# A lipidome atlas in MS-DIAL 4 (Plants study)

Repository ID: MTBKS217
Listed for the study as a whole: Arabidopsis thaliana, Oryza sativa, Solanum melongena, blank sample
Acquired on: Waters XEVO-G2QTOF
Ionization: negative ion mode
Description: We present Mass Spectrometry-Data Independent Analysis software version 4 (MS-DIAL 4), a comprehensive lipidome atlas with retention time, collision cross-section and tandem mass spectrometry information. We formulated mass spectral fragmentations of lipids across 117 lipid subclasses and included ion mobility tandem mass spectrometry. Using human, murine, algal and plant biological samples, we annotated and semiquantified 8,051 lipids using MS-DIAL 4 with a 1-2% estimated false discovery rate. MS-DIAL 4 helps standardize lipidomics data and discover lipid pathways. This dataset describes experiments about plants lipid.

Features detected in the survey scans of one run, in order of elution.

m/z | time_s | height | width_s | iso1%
223.841 | 72 | 3.3e2 | 3 | -
259.819 | 72 | 2.6e2 | 2 | -
162.839 | 72 | 3.6e2 | 1 | -
199.854 | 72 | 3.1e2 | 1 | -
129.935 | 72 | 3.5e2 | 3 | -
123.060 | 72 | 3.2e2 | 2 | -
261.892 | 73 | 4.1e2 | 8 | -
135.902 | 73 | 3.2e2 | 1 | -
145.926 | 73 | 3.2e2 | 4 | -
339.913 | 73 | 2.5e2 | 3 | -
210.951 | 73 | 4.3e2 | 4 | -
106.040 | 73 | 3.6e2 | 3 | -
142.884 | 73 | 2.6e2 | 4 | -
160.842 | 73 | 2.5e2 | 3 | -
206.971 | 74 | 3.4e2 | 4 | -
207.840 | 74 | 3.1e2 | 2 | -
187.860 | 74 | 2.5e2 | 2 | -
322.713 | 74 | 6.1e2 | 2 | -
341.050 | 74 | 3.4e2 | 4 | -
837.476 | 74 | 3.2e2 | 2 | -
102.950 | 74 | 2.4e2 | 5 | -
320.714 | 74 | 4.2e2 | 3 | -
215.869 | 74 | 2.7e2 | 1 | -
125.037 | 75 | 2.6e2 | 1 | -
399.929 | 75 | 4.3e2 | 2 | -
107.025 | 75 | 2.8e2 | 2 | -
207.836 | 75 | 2.5e2 | 2 | -
127.872 | 75 | 2.4e2 | 2 | -
722.375 | 76 | 4.7e2 | 3 | -
148.052 | 76 | 2.8e2 | 4 | -
136.053 | 76 | 3.5e2 | 3 | -
116.926 | 76 | 2.4e2 | 3 | -
159.979 | 76 | 3.2e2 | 2 | -
313.972 | 76 | 2.9e2 | 3 | -
187.943 | 77 | 3.0e2 | 4 | -
122.039 | 77 | 2.7e2 | 1 | -
205.841 | 77 | 4.8e2 | 2 | -
299.003 | 77 | 3.0e2 | 2 | -
562.316 | 77 | 3.6e2 | 7 | -
187.864 | 77 | 3.4e2 | 2 | -
721.375 | 77 | 4.7e2 | 4 | -
229.875 | 77 | 3.4e2 | 4 | -
221.845 | 78 | 6.8e2 | 2 | -
311.169 | 78 | 5.8e2 | 4 | -
357.879 | 78 | 2.3e2 | 3 | -
299.000 | 78 | 3.3e2 | 2 | -
837.464 | 78 | 3.2e2 | 4 | -
195.815 | 78 | 2.6e2 | 4 | -
137.010 | 78 | 2.5e2 | 4 | -
162.842 | 78 | 2.4e2 | 3 | -
836.449 | 78 | 5.5e2 | 2 | -
315.830 | 78 | 3.4e2 | 2 | -
164.834 | 78 | 2.9e2 | 1 | -
101.930 | 79 | 2.6e2 | 3 | -
305.936 | 79 | 2.6e2 | 4 | -
159.977 | 79 | 4.1e2 | 3 | -
207.841 | 79 | 2.4e2 | 3 | -
256.957 | 79 | 3.1e2 | 4 | -
136.049 | 79 | 3.9e2 | 2 | -
207.835 | 79 | 3.4e2 | 2 | -
190.928 | 79 | 2.7e2 | 1 | -
821.461 | 80 | 5.8e2 | 3 | -
197.809 | 80 | 5.5e2 | 2 | -
118.926 | 80 | 2.6e2 | 2 | -
838.466 | 80 | 2.4e2 | 3 | -
195.810 | 80 | 3.9e2 | 8 | -
210.951 | 80 | 3.0e2 | 6 | -
811.434 | 80 | 4.4e2 | 2 | -
810.424 | 80 | 4.3e2 | 3 | -
256.952 | 80 | 3.1e2 | 3 | -
215.870 | 80 | 2.6e2 | 1 | -
106.041 | 81 | 3.7e2 | 1 | -
259.821 | 81 | 3.6e2 | 4 | -
142.884 | 81 | 3.1e2 | 2 | -
225.797 | 81 | 2.5e2 | 2 | -
933.439 | 81 | 6.2e2 | 5 | 73
837.454 | 81 | 4.8e2 | 3 | -
919.379 | 81 | 2.8e2 | 2 | -
299.873 | 81 | 2.6e2 | 2 | -
357.881 | 81 | 3.1e2 | 2 | -
146.940 | 81 | 3.5e2 | 9 | -
206.972 | 82 | 3.5e2 | 7 | -
160.846 | 82 | 2.6e2 | 2 | -
562.318 | 82 | 4.0e2 | 3 | -
261.896 | 82 | 3.9e2 | 4 | -
313.968 | 82 | 3.3e2 | 3 | -
231.933 | 82 | 2.9e2 | 3 | -
101.934 | 82 | 5.4e2 | 3 | -
144.881 | 82 | 3.3e2 | 14 | -
125.873 | 82 | 3.1e2 | 6 | -
256.953 | 83 | 3.6e2 | 2 | -
116.931 | 83 | 3.6e2 | 3 | -
127.869 | 83 | 3.2e2 | 3 | -
112.986 | 83 | 2.5e2 | 2 | -
187.861 | 83 | 3.2e2 | 3 | -
199.849 | 83 | 2.7e2 | 3 | -
215.869 | 83 | 3.1e2 | 4 | -
106.042 | 83 | 3.0e2 | 3 | -
305.936 | 83 | 2.5e2 | 2 | -
1010.547 | 84 | 6.8e2 | 2 | 27
261.890 | 84 | 4.1e2 | 4 | -
178.978 | 84 | 3.4e2 | 6 | -
401.932 | 84 | 2.8e2 | 2 | -
259.815 | 84 | 4.2e2 | 2 | -
145.931 | 84 | 3.4e2 | 4 | -
322.717 | 84 | 4.9e2 | 8 | -
339.919 | 84 | 2.4e2 | 2 | -
101.935 | 85 | 6.0e2 | 1 | -
687.228 | 85 | 4.9e2 | 1 | -
297.868 | 85 | 3.7e2 | 2 | -
145.926 | 85 | 3.2e2 | 2 | -
200.858 | 85 | 2.7e2 | 4 | -
689.237 | 85 | 2.3e2 | 4 | -
197.808 | 85 | 3.6e2 | 4 | -
320.722 | 85 | 2.7e2 | 2 | -
299.003 | 85 | 2.6e2 | 4 | -
162.841 | 85 | 2.5e2 | 2 | -
399.928 | 86 | 2.5e2 | 2 | -
116.927 | 86 | 3.6e2 | 4 | -
205.840 | 86 | 2.6e2 | 4 | -
324.714 | 86 | 2.4e2 | 1 | -
120.060 | 87 | 4.6e2 | 2 | -
101.932 | 87 | 3.6e2 | 2 | -
162.837 | 87 | 3.2e2 | 3 | -
125.874 | 87 | 2.5e2 | 1 | -
474.265 | 87 | 2.4e2 | 3 | -
146.935 | 87 | 3.6e2 | 2 | -
190.929 | 87 | 2.8e2 | 3 | -
303.946 | 87 | 2.4e2 | 3 | -
162.844 | 87 | 2.3e2 | 2 | -
687.242 | 87 | 4.4e2 | 2 | -
688.237 | 87 | 3.1e2 | 1 | -
99.925 | 87 | 3.0e2 | 4 | -
135.902 | 88 | 2.5e2 | 2 | -
210.950 | 88 | 4.3e2 | 2 | -
142.882 | 88 | 2.7e2 | 7 | -
195.812 | 88 | 3.4e2 | 2 | -
195.809 | 88 | 3.5e2 | 3 | -
206.972 | 88 | 3.0e2 | 4 | -
261.894 | 89 | 5.7e2 | 2 | -
223.840 | 89 | 4.5e2 | 3 | -
481.262 | 89 | 3.8e2 | 4 | -
315.836 | 89 | 2.6e2 | 4 | -
448.091 | 89 | 2.5e2 | 2 | -
259.816 | 89 | 3.4e2 | 2 | -
182.838 | 89 | 2.4e2 | 4 | -
549.278 | 90 | 4.3e2 | 2 | -
110.036 | 90 | 3.2e2 | 2 | -
178.977 | 90 | 2.4e2 | 3 | -
576.302 | 90 | 3.2e2 | 5 | -
123.057 | 90 | 3.0e2 | 9 | -
124.052 | 90 | 3.0e2 | 2 | -
339.922 | 90 | 2.9e2 | 2 | -
127.049 | 90 | 2.5e2 | 3 | -
841.451 | 90 | 2.4e2 | 3 | -
127.871 | 91 | 2.8e2 | 3 | -
137.012 | 91 | 2.7e2 | 2 | -
320.718 | 91 | 5.5e2 | 3 | -
101.934 | 91 | 4.5e2 | 2 | -
322.713 | 91 | 3.5e2 | 4 | -
197.806 | 92 | 3.6e2 | 4 | -
299.867 | 92 | 5.0e2 | 4 | -
136.050 | 92 | 3.3e2 | 3 | -
116.928 | 92 | 3.0e2 | 6 | -
215.870 | 92 | 2.5e2 | 3 | -
200.858 | 92 | 4.0e2 | 2 | -
159.976 | 92 | 3.1e2 | 9 | -
210.950 | 92 | 2.5e2 | 1 | -
107.024 | 92 | 2.4e2 | 2 | -
325.185 | 92 | 6.2e2 | 5 | -
178.977 | 92 | 3.3e2 | 2 | -
305.934 | 92 | 2.4e2 | 5 | -
148.052 | 93 | 2.6e2 | 2 | -
695.476 | 93 | 2.3e2 | 2 | -
261.891 | 93 | 3.9e2 | 2 | -
207.836 | 93 | 3.2e2 | 3 | -
564.332 | 93 | 4.3e2 | 3 | -
205.839 | 93 | 3.8e2 | 3 | -
124.053 | 93 | 2.7e2 | 2 | -
263.892 | 94 | 4.5e2 | 2 | -
162.839 | 94 | 2.6e2 | 4 | -
223.836 | 94 | 2.5e2 | 2 | -
125.874 | 94 | 3.3e2 | 4 | -
145.928 | 94 | 3.0e2 | 4 | -
99.926 | 94 | 3.1e2 | 3 | -
101.937 | 95 | 5.9e2 | 2 | -
197.811 | 95 | 4.1e2 | 3 | -
576.309 | 95 | 3.8e2 | 4 | -
225.801 | 95 | 2.7e2 | 2 | -
146.941 | 95 | 2.5e2 | 2 | -
549.288 | 96 | 5.3e2 | 2 | -
106.042 | 96 | 4.5e2 | 2 | -
341.913 | 96 | 2.3e2 | 2 | -
322.719 | 96 | 3.7e2 | 3 | -
136.052 | 96 | 2.9e2 | 4 | -
263.889 | 96 | 3.9e2 | 3 | -
116.929 | 96 | 3.4e2 | 3 | -
174.957 | 96 | 2.9e2 | 1 | -
200.857 | 97 | 3.1e2 | 4 | -
129.936 | 97 | 3.7e2 | 3 | -
127.870 | 97 | 3.1e2 | 2 | -
549.275 | 97 | 2.6e2 | 1 | -
160.844 | 97 | 2.4e2 | 4 | -
146.938 | 98 | 4.3e2 | 1 | -
129.939 | 98 | 3.2e2 | 2 | -
313.967 | 98 | 3.8e2 | 2 | -
200.863 | 98 | 3.3e2 | 3 | -
102.933 | 98 | 3.0e2 | 1 | -
319.767 | 98 | 2.5e2 | 2 | -
315.836 | 98 | 2.3e2 | 2 | -
315.830 | 99 | 3.2e2 | 3 | -
187.939 | 99 | 2.5e2 | 2 | -
864.472 | 99 | 4.8e2 | 3 | -
320.716 | 99 | 3.5e2 | 3 | -
123.059 | 99 | 2.8e2 | 2 | -
106.040 | 100 | 2.7e2 | 3 | -
142.884 | 100 | 2.7e2 | 4 | -
178.976 | 100 | 2.6e2 | 2 | -
256.953 | 100 | 2.6e2 | 4 | -
195.811 | 100 | 4.6e2 | 6 | -
299.867 | 100 | 4.6e2 | 4 | -
124.052 | 100 | 2.3e2 | 3 | -
564.330 | 100 | 6.6e2 | 4 | -
129.938 | 100 | 3.6e2 | 2 | -
215.867 | 100 | 2.6e2 | 3 | -
320.721 | 101 | 4.0e2 | 2 | -
190.928 | 101 | 2.9e2 | 2 | -
142.884 | 101 | 2.7e2 | 4 | -
780.529 | 101 | 5.1e2 | 2 | -
303.943 | 101 | 3.3e2 | 3 | -
399.929 | 101 | 3.2e2 | 2 | -
318.717 | 101 | 3.1e2 | 2 | -
116.930 | 102 | 3.2e2 | 4 | -
476.282 | 102 | 6.2e2 | 4 | 36
200.860 | 102 | 3.2e2 | 2 | -
781.526 | 102 | 2.5e2 | 3 | -
485.285 | 102 | 2.3e2 | 5 | -
206.970 | 102 | 2.7e2 | 3 | -
780.539 | 103 | 4.0e2 | 1 | -
144.882 | 103 | 3.0e2 | 7 | -
894.505 | 103 | 2.7e2 | 2 | -
146.968 | 103 | 2.4e2 | 4 | -
782.531 | 103 | 2.3e2 | 2 | -
144.879 | 103 | 4.0e2 | 2 | -
239.905 | 103 | 2.3e2 | 3 | -
772.505 | 103 | 5.6e2 | 1 | -
341.053 | 103 | 2.3e2 | 4 | -
123.054 | 103 | 2.9e2 | 2 | -
210.949 | 104 | 3.4e2 | 3 | -
320.717 | 104 | 2.6e2 | 2 | -
199.855 | 104 | 2.6e2 | 6 | -
125.872 | 104 | 3.8e2 | 4 | -
263.889 | 104 | 2.8e2 | 5 | -
341.912 | 104 | 2.5e2 | 2 | -
162.837 | 104 | 2.4e2 | 4 | -
297.870 | 105 | 4.8e2 | 4 | -
195.813 | 106 | 4.0e2 | 5 | -
299.863 | 106 | 4.0e2 | 3 | -
303.933 | 106 | 3.1e2 | 2 | -
305.943 | 106 | 2.6e2 | 2 | -
118.924 | 106 | 2.4e2 | 4 | -
129.939 | 106 | 3.7e2 | 2 | -
159.979 | 106 | 3.6e2 | 3 | -
142.882 | 106 | 3.5e2 | 4 | -
200.857 | 106 | 3.4e2 | 1 | -
243.902 | 106 | 2.5e2 | 2 | -
144.882 | 107 | 3.1e2 | 6 | -
875.455 | 107 | 2.6e2 | 3 | -
297.870 | 107 | 3.3e2 | 2 | -
134.897 | 107 | 2.5e2 | 3 | -
197.806 | 107 | 4.2e2 | 2 | -
299.868 | 107 | 4.1e2 | 6 | -
123.057 | 107 | 2.5e2 | 3 | -
124.052 | 108 | 4.0e2 | 4 | -
271.922 | 108 | 3.8e2 | 2 | -
320.716 | 108 | 3.6e2 | 3 | -
102.934 | 108 | 3.3e2 | 2 | -
159.978 | 108 | 6.4e2 | 2 | -
187.940 | 108 | 4.3e2 | 2 | -
259.815 | 108 | 3.4e2 | 2 | -
160.842 | 108 | 3.3e2 | 2 | -
339.195 | 109 | 6.8e2 | 2 | -
189.860 | 109 | 4.1e2 | 1 | -
322.715 | 109 | 3.6e2 | 2 | -
561.340 | 109 | 2.9e2 | 5 | -
200.863 | 109 | 2.5e2 | 3 | -
178.977 | 110 | 2.7e2 | 3 | -
197.810 | 110 | 4.9e2 | 5 | -
216.875 | 110 | 2.4e2 | 3 | -
357.876 | 110 | 2.7e2 | 2 | -
145.930 | 110 | 2.6e2 | 3 | -
136.054 | 111 | 2.4e2 | 1 | -
145.924 | 111 | 3.3e2 | 3 | -
162.838 | 111 | 3.0e2 | 1 | -
130.038 | 111 | 2.9e2 | 2 | -
399.930 | 112 | 3.3e2 | 3 | -
315.834 | 112 | 2.5e2 | 3 | -
821.475 | 112 | 3.5e2 | 2 | -
645.219 | 112 | 3.7e2 | 4 | -
124.056 | 112 | 3.1e2 | 1 | -
195.810 | 112 | 3.0e2 | 4 | -
470.040 | 112 | 7.0e2 | 3 | -
823.494 | 112 | 4.9e2 | 2 | -
412.031 | 112 | 3.5e2 | 3 | -
199.849 | 112 | 2.7e2 | 3 | -
454.166 | 112 | 2.4e2 | 2 | -
813.443 | 112 | 2.3e2 | 2 | -
410.029 | 113 | 6.3e2 | 3 | -
322.714 | 113 | 3.3e2 | 4 | -
541.339 | 113 | 3.2e2 | 2 | -
146.938 | 113 | 2.7e2 | 7 | -
142.881 | 113 | 2.5e2 | 4 | -
412.023 | 113 | 5.6e2 | 3 | -
582.301 | 113 | 4.6e2 | 3 | -
472.035 | 113 | 4.5e2 | 3 | -
395.111 | 113 | 6.0e2 | 2 | 34
370.083 | 113 | 4.5e2 | 3 | -
115.923 | 113 | 3.1e2 | 4 | -
793.467 | 113 | 2.6e2 | 2 | -
187.863 | 113 | 2.4e2 | 5 | -
148.053 | 114 | 2.3e2 | 3 | -
162.840 | 114 | 2.8e2 | 3 | -
145.927 | 114 | 2.6e2 | 3 | -
318.718 | 115 | 3.3e2 | 2 | -
259.816 | 115 | 5.0e2 | 1 | -
261.894 | 115 | 3.3e2 | 2 | -
136.050 | 115 | 2.8e2 | 5 | -
144.884 | 115 | 3.2e2 | 2 | -
137.009 | 115 | 2.6e2 | 3 | -
123.056 | 116 | 2.8e2 | 7 | -
770.455 | 116 | 3.1e2 | 2 | -
478.122 | 116 | 2.3e2 | 2 | -
129.936 | 117 | 2.7e2 | 6 | -
357.881 | 117 | 2.9e2 | 3 | -
249.979 | 117 | 2.5e2 | 6 | -
317.825 | 118 | 3.1e2 | 2 | -
223.840 | 118 | 2.8e2 | 3 | -
259.820 | 118 | 3.2e2 | 5 | -
320.717 | 118 | 3.2e2 | 3 | -
199.807 | 118 | 2.6e2 | 2 | -
136.054 | 118 | 2.8e2 | 1 | -
174.952 | 118 | 2.7e2 | 2 | -
315.838 | 118 | 2.7e2 | 3 | -
101.934 | 119 | 6.6e2 | 4 | -
478.119 | 119 | 6.1e2 | 3 | -
322.718 | 119 | 3.6e2 | 3 | -
486.148 | 119 | 3.1e2 | 5 | -
199.804 | 119 | 2.5e2 | 2 | -
387.233 | 119 | 5.9e2 | 3 | -
261.891 | 119 | 2.9e2 | 3 | -
160.843 | 119 | 2.8e2 | 8 | -
146.941 | 119 | 3.7e2 | 2 | -
159.976 | 120 | 6.8e2 | 2 | -
261.895 | 120 | 5.3e2 | 4 | -
142.885 | 120 | 3.6e2 | 1 | -
199.851 | 120 | 3.2e2 | 5 | -
118.925 | 120 | 3.0e2 | 4 | -
782.461 | 120 | 6.5e2 | 2 | -
116.928 | 120 | 3.8e2 | 4 | -
145.929 | 120 | 3.2e2 | 2 | -
512.096 | 120 | 6.5e2 | 3 | -
389.229 | 120 | 4.2e2 | 2 | -
195.814 | 120 | 2.5e2 | 3 | -
485.288 | 120 | 2.3e2 | 3 | -
115.920 | 121 | 2.3e2 | 7 | -
144.881 | 121 | 3.6e2 | 7 | -
177.901 | 121 | 3.0e2 | 2 | -
160.976 | 121 | 2.9e2 | 2 | -
187.944 | 121 | 2.3e2 | 6 | -
145.925 | 122 | 2.7e2 | 1 | -
134.896 | 122 | 2.4e2 | 8 | -
101.933 | 122 | 5.1e2 | 3 | -
116.932 | 122 | 3.1e2 | 2 | -
658.409 | 122 | 5.7e2 | 4 | 32
199.808 | 122 | 3.7e2 | 2 | -
320.719 | 122 | 2.7e2 | 2 | -
537.337 | 122 | 2.6e2 | 3 | -
357.879 | 123 | 2.9e2 | 1 | -
201.858 | 123 | 3.0e2 | 2 | -
142.883 | 123 | 3.0e2 | 2 | -
123.059 | 123 | 2.7e2 | 4 | -
145.925 | 123 | 2.7e2 | 2 | -
134.035 | 123 | 2.5e2 | 3 | -
655.206 | 124 | 6.1e2 | 3 | 66
399.929 | 124 | 3.8e2 | 2 | -
322.713 | 124 | 3.3e2 | 2 | -
259.818 | 124 | 3.8e2 | 5 | -
657.213 | 125 | 3.2e2 | 3 | -
299.864 | 126 | 4.2e2 | 2 | -
769.449 | 127 | 3.5e2 | 3 | -
261.898 | 127 | 3.1e2 | 4 | -
106.041 | 127 | 3.5e2 | 5 | -
762.278 | 127 | 2.6e2 | 3 | -
159.975 | 127 | 2.3e2 | 6 | -
359.879 | 127 | 2.3e2 | 4 | -
150.066 | 127 | 2.3e2 | 3 | -
1175.753 | 128 | 5.7e2 | 3 | -
724.346 | 128 | 4.4e2 | 5 | -
756.301 | 128 | 2.9e2 | 3 | -
869.474 | 128 | 2.4e2 | 6 | -
